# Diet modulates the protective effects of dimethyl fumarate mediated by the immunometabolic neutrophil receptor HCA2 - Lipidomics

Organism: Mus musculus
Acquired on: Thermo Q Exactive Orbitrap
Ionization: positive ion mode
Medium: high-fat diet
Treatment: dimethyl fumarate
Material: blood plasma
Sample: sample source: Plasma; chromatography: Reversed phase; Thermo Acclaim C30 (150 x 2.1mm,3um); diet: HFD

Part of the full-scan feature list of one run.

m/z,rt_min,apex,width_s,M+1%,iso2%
979.772,20.52,1.0e7,16,62,-
1005.788,20.52,8.6e6,13,71,-
808.739,20.52,6.1e6,10,50,-
1747.477,20.52,5.0e6,11,-,-
561.487,20.52,3.3e6,16,-,-
1886.532,20.52,2.1e6,10,-,-
915.741,20.52,2.0e6,10,-,-
941.758,20.52,1.3e6,16,-,-
865.726,20.56,1.2e7,11,-,-
651.534,20.56,1.1e7,19,51,-
1862.534,20.56,9.2e6,13,100,66
962.814,20.56,4.9e6,24,-,-
563.504,20.56,4.1e6,11,-,-
997.743,20.56,3.9e6,13,95,-
1799.510,20.56,3.4e6,11,-,-
1774.499,20.56,3.0e6,11,-,-
1888.550,20.56,2.6e6,13,-,-
958.786,20.56,2.3e6,16,-,-
1881.574,20.56,2.3e6,27,109,-
1052.863,20.56,2.2e6,11,-,-
839.709,20.56,2.1e6,11,-,-
654.553,20.56,1.8e6,13,-,-
991.841,20.56,1.5e6,11,-,-
537.487,20.56,1.1e6,13,-,-
1857.581,20.60,8.3e6,13,102,81
1077.928,20.60,7.1e6,27,70,26
966.824,20.60,6.3e6,13,-,-
925.727,20.60,5.9e6,11,-,-
965.827,20.60,5.7e6,11,-,-
909.780,20.60,5.5e6,13,-,-
589.519,20.60,4.8e6,13,-,-
1793.551,20.60,3.2e6,13,111,66
1107.705,20.60,1.3e6,13,-,-
663.453,20.60,9.7e5,11,-,-
981.785,20.65,8.9e6,13,68,26
1767.531,20.65,6.7e6,16,125,78
1051.914,20.65,4.8e6,21,67,-
339.289,20.65,1.1e6,16,-,-
827.711,20.69,1.0e7,8,-,-
1730.524,20.69,7.3e6,11,-,-
954.830,20.69,5.9e6,13,-,-
623.504,20.69,2.8e6,11,-,-
1679.505,20.74,1.0e7,10,118,59
900.682,20.74,8.7e6,16,-,-
922.736,20.74,2.4e6,16,-,-
916.810,20.78,8.9e6,10,-,-
947.729,20.78,3.5e6,16,-,-
1860.601,20.78,2.4e6,21,-,-
1003.849,20.82,1.1e7,29,-,-
629.550,20.82,1.1e7,16,39,-
941.831,20.82,7.5e6,29,66,38
1835.594,20.87,7.6e6,21,103,59
1028.861,20.87,6.4e6,26,85,-
921.730,20.87,5.1e6,19,-,-
895.718,20.87,4.2e6,16,56,-
973.741,20.87,3.6e6,21,66,-
653.550,20.91,8.1e6,14,-,-
1840.549,20.91,6.7e6,13,135,69
688.602,20.91,5.9e6,16,-,-
1867.569,20.91,3.3e6,11,-,-
1861.608,20.91,2.4e6,19,-,-
867.741,20.96,9.7e6,11,-,-
810.755,20.96,5.3e6,11,56,-
589.519,20.96,5.3e6,11,-,-
964.833,20.96,4.1e6,27,-,-
591.534,20.96,3.9e6,16,-,-
895.765,20.96,3.7e6,8,-,-
936.805,20.96,3.3e6,16,-,-
940.830,21.00,8.8e6,19,-,-
381.351,21.00,6.6e6,11,-,-
1065.932,21.00,3.5e6,14,86,-
1030.875,21.00,3.4e6,19,87,-
617.550,21.00,1.6e6,27,-,-
1599.399,21.05,1.1e7,11,-,-
1604.356,21.05,7.5e6,11,138,82
1812.603,21.05,5.7e6,11,121,-
877.735,21.09,9.9e6,8,-,-
859.773,21.09,8.9e6,13,71,32
1818.568,21.09,6.8e6,11,-,-
903.914,21.09,6.8e6,11,-,-
949.746,21.09,5.1e6,11,-,-
897.734,21.09,3.7e6,13,-,-
975.762,21.09,3.3e6,11,-,-
1552.323,21.09,3.0e6,8,-,-
945.848,21.09,3.0e6,11,-,-
1838.613,21.09,2.4e6,13,-,-
1844.578,21.09,2.0e6,13,-,-
885.791,21.14,9.7e6,11,-,-
903.745,21.14,8.4e6,13,-,-
1079.945,21.14,7.8e6,14,48,-
943.847,21.14,6.8e6,27,-,-
923.747,21.14,3.4e6,13,-,-
967.848,21.14,2.5e6,19,-,-
1056.892,21.14,1.5e6,16,-,-
1549.384,21.18,1.0e7,11,-,-
960.802,21.18,4.9e6,27,-,-
395.367,21.18,3.8e6,22,-,-
367.336,21.18,2.0e6,30,-,-
969.865,21.18,2.0e6,22,-,-
1053.930,21.18,1.5e6,27,-,-
